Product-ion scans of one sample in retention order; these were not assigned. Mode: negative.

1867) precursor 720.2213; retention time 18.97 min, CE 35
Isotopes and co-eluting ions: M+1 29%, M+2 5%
(629.0945 5);
(591.2934 100)

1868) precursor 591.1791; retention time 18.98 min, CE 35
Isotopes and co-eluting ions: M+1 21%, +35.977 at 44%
(456.2698 14);
(455.2455 100);
(411.1598 19);
(359.1848 6);
(221.0284 24)

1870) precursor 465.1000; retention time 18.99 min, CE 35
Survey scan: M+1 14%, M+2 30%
(429.1592 100)

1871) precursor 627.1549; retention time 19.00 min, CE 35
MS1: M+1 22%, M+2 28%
(591.2722 100);
(346.1780 6)

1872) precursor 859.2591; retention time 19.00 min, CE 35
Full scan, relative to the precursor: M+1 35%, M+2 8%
(429.1884 100)

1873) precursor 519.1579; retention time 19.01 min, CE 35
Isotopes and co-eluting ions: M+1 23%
(429.2072 100);
(383.1045 6)

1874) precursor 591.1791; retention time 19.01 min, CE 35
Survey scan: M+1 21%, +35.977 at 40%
(456.2443 15);
(455.2176 100);
(429.1431 4);
(412.1815 5);
(411.1835 23);
(221.1228 29);
(178.8989 9)

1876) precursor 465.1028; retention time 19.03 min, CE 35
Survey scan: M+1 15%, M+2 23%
(429.2066 100)

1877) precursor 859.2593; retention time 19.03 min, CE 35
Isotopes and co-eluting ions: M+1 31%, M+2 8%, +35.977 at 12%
(429.1642 100)

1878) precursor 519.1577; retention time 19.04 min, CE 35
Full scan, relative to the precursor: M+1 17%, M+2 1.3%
(429.2737 100);
(383.0727 5)

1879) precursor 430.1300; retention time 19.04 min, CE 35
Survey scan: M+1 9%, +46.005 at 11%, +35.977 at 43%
(135.9946 5);
(134.9596 100)

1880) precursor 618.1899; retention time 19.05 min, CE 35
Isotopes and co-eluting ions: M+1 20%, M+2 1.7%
(600.4454 5);
(599.5047 5);
(572.2276 8);
(571.1219 9);
(527.2844 14);
(452.1645 8);
(451.0972 5);
(429.1960 49);
(188.0835 100)

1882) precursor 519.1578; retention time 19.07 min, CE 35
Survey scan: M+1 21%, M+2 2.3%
(429.1631 100)

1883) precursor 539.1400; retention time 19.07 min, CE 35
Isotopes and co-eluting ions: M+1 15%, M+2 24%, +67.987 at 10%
(503.2642 100);
(442.9758 12);
(425.1389 27);
(383.2021 13);
(341.0120 17);
(280.9467 8);
(221.0760 5);
(178.9458 8);
(160.9487 16)

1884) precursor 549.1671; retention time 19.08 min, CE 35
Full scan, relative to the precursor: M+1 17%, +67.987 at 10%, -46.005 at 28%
(531.2275 40);
(503.0510 100);
(443.0989 10);
(431.3072 5);
(430.3185 7);
(429.1796 40);
(369.2213 4);
(340.9730 15)

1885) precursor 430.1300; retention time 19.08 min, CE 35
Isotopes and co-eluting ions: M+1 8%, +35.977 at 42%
(135.9530 12);
(134.9486 100)

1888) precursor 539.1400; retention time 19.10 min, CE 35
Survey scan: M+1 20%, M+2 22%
(503.2798 100);
(442.9493 11);
(425.0720 29);
(383.2337 15);
(341.0661 26);
(280.9467 7);
(221.0823 7);
(178.9873 8);
(160.9745 19)

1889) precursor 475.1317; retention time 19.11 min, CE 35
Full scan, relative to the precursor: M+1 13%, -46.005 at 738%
(456.0768 4);
(429.2272 100)

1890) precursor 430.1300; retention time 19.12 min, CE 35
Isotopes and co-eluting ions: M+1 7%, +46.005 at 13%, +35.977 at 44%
(135.9926 5);
(134.9336 100)

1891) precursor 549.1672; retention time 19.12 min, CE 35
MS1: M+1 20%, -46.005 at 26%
(531.2177 27);
(503.2044 100);
(502.5293 12);
(442.9293 10);
(431.2327 6);
(430.2151 7);
(429.1614 31);
(369.2391 5);
(340.9629 19);
(326.1414 7);
(254.9506 10)

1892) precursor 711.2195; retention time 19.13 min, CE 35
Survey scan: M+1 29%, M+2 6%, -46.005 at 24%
(693.1926 10);
(692.3438 7);
(665.1001 100);
(651.1786 9);
(621.1799 39);
(593.4708 5);
(592.1958 8);
(541.1253 14);
(467.7446 5);
(451.1240 5);
(429.3024 5);
(369.1202 59);
(341.0266 5);
(281.1904 10)

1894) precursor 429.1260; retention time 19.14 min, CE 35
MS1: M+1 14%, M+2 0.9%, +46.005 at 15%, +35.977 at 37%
(134.9447 100)

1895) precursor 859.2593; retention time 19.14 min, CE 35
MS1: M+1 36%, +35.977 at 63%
(429.1930 100)

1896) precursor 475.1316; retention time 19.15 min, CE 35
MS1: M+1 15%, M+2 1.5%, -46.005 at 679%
(456.2949 7);
(445.2110 6);
(429.2644 100);
(363.2404 6);
(345.2771 4)

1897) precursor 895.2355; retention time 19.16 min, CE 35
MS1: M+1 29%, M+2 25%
(877.2557 20);
(859.0848 100);
(745.5071 10);
(734.3373 23);
(465.1052 32)

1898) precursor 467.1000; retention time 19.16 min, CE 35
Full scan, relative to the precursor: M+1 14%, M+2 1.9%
(431.1882 11);
(430.2289 16);
(429.2037 100)

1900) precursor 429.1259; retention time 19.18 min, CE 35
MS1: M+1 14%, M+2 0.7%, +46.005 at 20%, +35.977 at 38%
(134.9354 100)

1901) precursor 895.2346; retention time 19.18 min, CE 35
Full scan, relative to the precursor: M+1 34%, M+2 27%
(859.1037 100);
(457.3813 66);
(429.4291 10)

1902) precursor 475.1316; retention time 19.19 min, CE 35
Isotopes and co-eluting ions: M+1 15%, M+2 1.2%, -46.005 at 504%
(457.2294 19);
(456.0531 5);
(429.2654 100);
(323.0351 10);
(223.0892 12);
(218.1424 6)

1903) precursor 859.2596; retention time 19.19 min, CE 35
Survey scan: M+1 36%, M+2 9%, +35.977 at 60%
(429.1774 100)

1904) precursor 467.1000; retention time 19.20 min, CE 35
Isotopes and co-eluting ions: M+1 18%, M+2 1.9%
(431.1668 11);
(430.2016 46);
(429.2154 100)

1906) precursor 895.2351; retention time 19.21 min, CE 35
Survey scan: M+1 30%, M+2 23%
(859.2827 38);
(857.5126 100);
(625.8152 37);
(595.5165 37)

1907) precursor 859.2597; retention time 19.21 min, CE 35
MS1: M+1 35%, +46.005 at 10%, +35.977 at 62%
(429.2008 100)

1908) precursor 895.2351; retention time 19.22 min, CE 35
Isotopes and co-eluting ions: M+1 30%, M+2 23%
(878.0988 15);
(466.2867 100);
(304.2310 6)

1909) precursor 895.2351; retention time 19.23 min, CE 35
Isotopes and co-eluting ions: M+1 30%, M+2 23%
(664.3124 5);
(603.1722 75);
(467.1870 52);
(466.1198 21);
(429.1624 100);
(305.0801 5)

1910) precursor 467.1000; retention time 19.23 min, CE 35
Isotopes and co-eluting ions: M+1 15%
(431.2860 10);
(430.2016 27);
(429.1847 100)

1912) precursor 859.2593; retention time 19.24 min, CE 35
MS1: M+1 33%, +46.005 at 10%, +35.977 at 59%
(429.1799 100)

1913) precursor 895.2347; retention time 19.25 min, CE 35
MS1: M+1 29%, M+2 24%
(603.2595 63);
(602.6347 7);
(467.0526 54);
(466.1257 29);
(429.1638 100)

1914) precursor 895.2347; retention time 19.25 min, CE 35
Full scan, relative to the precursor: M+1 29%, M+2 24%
(859.6635 6);
(822.6086 10);
(798.0292 7);
(466.2593 100);
(390.2394 9);
(360.1811 12);
(304.1953 13)

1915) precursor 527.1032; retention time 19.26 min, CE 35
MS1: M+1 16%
(429.1674 100)

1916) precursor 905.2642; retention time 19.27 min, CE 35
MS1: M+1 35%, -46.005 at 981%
(887.2980 67);
(886.0819 14);
(885.4512 35);
(770.3591 12);
(769.6351 5);
(711.3101 11);
(611.2245 100);
(610.2227 5);
(609.5840 8);
(535.3670 8)

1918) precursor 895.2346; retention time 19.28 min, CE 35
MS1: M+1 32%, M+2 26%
(603.1596 40);
(602.4876 17);
(467.1050 34);
(466.3309 48);
(465.5644 6);
(452.3142 5);
(429.2435 100)

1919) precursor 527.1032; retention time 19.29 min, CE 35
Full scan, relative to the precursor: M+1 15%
(429.1725 100)

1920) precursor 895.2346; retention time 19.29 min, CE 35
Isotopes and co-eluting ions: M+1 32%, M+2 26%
(466.2316 100);
(451.3286 5);
(304.1919 13)

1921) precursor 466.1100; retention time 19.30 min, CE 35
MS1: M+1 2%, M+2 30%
(430.1818 100);
(429.2395 42)

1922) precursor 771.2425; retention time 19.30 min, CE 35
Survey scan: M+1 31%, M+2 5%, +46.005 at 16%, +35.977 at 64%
(753.5738 8);
(725.0981 7);
(429.2523 100)

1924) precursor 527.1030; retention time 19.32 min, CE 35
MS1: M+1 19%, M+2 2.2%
(429.1927 100)

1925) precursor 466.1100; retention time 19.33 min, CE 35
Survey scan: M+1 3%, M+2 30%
(430.2681 100);
(429.2138 18)

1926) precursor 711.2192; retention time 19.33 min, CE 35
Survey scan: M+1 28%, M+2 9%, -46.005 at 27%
(675.0451 13);
(665.2503 100);
(651.2788 11);
(650.3786 5);
(621.0305 11);
(605.1426 10);
(591.1915 18);
(549.1042 11);
(541.1082 8);
(502.5024 15);
(493.1819 5);
(369.1354 38)

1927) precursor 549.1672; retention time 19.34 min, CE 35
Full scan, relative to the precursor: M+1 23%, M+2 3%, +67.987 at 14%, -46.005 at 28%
(531.2172 6);
(503.0922 100);
(502.4445 12);
(442.9266 12);
(429.2540 24);
(341.0563 20);
(254.9867 7)

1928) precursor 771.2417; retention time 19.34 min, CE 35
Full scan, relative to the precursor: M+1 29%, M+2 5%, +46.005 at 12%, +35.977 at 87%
(725.0984 5);
(429.2017 100)

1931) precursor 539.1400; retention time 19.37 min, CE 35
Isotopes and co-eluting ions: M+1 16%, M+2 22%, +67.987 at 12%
(503.2149 100);
(442.9932 9);
(424.9809 24);
(383.2031 14);
(341.0581 16);
(280.9306 6);
(221.0198 5);
(179.0143 8);
(161.0497 13)

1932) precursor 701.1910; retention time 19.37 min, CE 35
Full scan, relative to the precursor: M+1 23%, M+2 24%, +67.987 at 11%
(665.2230 100);
(604.9405 14);
(587.1744 30);
(545.2741 30);
(503.0854 18);
(442.9534 13);
(425.0516 13);
(383.1322 13);
(340.9553 17)

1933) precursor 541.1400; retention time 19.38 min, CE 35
(505.2328 13);
(504.2537 27);
(503.2021 43);
(451.1611 25);
(429.2565 100);
(426.1011 7);
(425.0427 14);
(384.2133 5);
(383.2373 10);
(340.9797 10);
(280.7583 5);
(247.0317 10);
(178.9929 6);
(160.9447 9)

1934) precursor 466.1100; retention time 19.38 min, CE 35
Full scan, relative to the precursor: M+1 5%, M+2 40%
(430.2104 100);
(429.3467 18)

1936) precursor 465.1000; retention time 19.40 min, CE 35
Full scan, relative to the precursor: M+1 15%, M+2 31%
(429.1870 100)

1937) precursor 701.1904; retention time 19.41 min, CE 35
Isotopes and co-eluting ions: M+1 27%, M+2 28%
(665.3096 100);
(605.0683 15);
(587.2275 37);
(545.1916 34);
(503.0510 19);
(443.1109 16);
(425.0215 12);
(383.2852 13);
(341.0651 15)

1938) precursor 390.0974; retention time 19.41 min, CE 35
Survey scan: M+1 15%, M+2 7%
(372.1833 7);
(306.0905 100);
(288.1360 10);
(272.0947 13);
(254.1712 4)

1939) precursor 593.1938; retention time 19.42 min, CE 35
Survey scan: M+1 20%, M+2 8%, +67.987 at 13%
(557.1456 5);
(503.1992 100);
(456.2745 7);
(442.7322 15);
(425.1684 13);
(383.1638 4);
(340.9042 22);
(281.0096 8)

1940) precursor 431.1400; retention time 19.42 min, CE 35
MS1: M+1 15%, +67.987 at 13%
(341.1570 100);
(280.8171 4);
(179.0347 8);
(160.9711 19);
(135.9852 15);
(135.0149 41)

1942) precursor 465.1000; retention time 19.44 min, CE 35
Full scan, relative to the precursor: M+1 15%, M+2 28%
(429.2057 100)

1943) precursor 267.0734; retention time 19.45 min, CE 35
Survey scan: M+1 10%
(134.9165 100)

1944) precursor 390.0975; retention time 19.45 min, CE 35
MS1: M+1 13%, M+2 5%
(372.1771 8);
(306.1072 100);
(288.1988 12);
(272.1919 14);
(254.1228 6)

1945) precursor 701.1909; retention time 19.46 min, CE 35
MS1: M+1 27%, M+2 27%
(665.2088 100);
(605.0564 13);
(587.1342 40);
(545.2785 30);
(503.0020 15);
(443.0041 14);
(425.1040 17);
(383.2576 8);
(341.0104 15);
(280.8369 4)

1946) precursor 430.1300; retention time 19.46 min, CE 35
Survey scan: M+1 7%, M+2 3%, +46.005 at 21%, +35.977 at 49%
(135.9873 17);
(134.9425 100)

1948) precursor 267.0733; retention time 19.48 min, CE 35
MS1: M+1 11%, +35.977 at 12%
(134.9452 100)

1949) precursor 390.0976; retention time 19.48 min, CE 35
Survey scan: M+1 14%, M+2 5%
(372.1811 9);
(306.1056 100);
(288.1070 12);
(272.1962 13);
(254.0995 6)

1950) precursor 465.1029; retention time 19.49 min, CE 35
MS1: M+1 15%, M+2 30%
(429.2588 100)

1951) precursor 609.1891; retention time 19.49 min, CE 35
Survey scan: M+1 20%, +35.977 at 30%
(341.0944 4);
(267.1543 100)

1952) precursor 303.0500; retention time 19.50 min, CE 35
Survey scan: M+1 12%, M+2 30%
(267.0823 100)

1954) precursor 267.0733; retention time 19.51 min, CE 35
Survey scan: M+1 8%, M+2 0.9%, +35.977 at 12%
(134.9232 100)

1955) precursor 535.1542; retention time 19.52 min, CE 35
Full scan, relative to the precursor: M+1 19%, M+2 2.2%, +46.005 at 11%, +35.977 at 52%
(267.0854 100)

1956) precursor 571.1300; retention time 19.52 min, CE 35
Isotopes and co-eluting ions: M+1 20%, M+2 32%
(535.0818 51);
(303.0301 92);
(267.0330 100)

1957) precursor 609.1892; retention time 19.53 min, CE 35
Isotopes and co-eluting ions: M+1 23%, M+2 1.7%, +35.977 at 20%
(572.2396 6);
(341.1815 4);
(267.1476 100)

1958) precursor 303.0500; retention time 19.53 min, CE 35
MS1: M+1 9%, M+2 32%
(267.1841 100)

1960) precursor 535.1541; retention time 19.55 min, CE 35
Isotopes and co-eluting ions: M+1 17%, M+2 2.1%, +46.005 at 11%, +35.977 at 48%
(267.1043 100)

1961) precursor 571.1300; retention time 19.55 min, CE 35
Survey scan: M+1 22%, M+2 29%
(534.9587 38);
(302.9866 100);
(267.0775 92)

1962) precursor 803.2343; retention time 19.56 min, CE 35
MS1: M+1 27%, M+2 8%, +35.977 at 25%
(785.5438 9);
(767.7959 32);
(759.5678 47);
(683.3801 32);
(665.4620 100);
(593.1550 18);
(534.5363 50);
(520.0555 54);
(412.0771 89);
(299.2241 19);
(284.1952 47);
(267.0621 30)

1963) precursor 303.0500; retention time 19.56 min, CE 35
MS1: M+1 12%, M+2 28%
(267.1605 100)

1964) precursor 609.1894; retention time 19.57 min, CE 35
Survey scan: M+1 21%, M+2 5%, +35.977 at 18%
(267.1074 100)

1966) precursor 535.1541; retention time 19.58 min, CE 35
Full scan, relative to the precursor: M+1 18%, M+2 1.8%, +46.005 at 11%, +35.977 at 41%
(267.1120 100)

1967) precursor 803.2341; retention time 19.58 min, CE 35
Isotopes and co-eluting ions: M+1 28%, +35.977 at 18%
(785.3809 84);
(783.2674 100);
(726.7128 47);
(615.0276 21);
(549.3797 41);
(267.1453 22)

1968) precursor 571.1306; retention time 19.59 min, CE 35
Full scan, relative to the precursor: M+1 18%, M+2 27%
(535.0482 40);
(302.9630 100);
(267.0820 90)

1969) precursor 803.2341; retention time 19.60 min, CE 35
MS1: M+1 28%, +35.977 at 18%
(785.3250 100);
(665.2868 63);
(536.2326 16);
(535.0977 17);
(491.4951 28)

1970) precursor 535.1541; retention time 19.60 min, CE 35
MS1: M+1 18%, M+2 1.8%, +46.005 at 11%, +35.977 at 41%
(268.1253 84);
(267.1129 100)

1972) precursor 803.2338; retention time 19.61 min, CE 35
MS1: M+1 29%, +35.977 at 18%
(785.0578 100);
(645.9836 26);
(535.0540 99);
(479.0969 48)

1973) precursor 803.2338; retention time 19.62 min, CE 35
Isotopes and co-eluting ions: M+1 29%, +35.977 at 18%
(767.9806 91);
(685.1332 36);
(536.2660 64);
(535.3231 100);
(267.1648 83)

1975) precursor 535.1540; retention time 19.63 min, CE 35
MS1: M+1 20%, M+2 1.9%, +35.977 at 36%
(268.1437 14);
(267.0839 100)

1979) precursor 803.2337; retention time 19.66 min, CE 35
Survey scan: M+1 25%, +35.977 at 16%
(673.1643 27);
(535.4957 62);
(534.3653 100);
(444.1967 60);
(268.1106 32);
(267.2103 65)

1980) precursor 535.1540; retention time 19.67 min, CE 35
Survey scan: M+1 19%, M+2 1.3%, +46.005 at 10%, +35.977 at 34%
(268.1450 81);
(267.0977 100)

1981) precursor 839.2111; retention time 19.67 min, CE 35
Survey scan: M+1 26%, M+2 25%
(741.4510 24);
(703.4056 100);
(570.9247 33)

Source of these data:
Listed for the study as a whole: food metagenome, blank sample
Instrument: LTQ-FT (Thermo Fisher Scientific)
Run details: organism: food metagenome; food: Pork sausage Vienna
Study: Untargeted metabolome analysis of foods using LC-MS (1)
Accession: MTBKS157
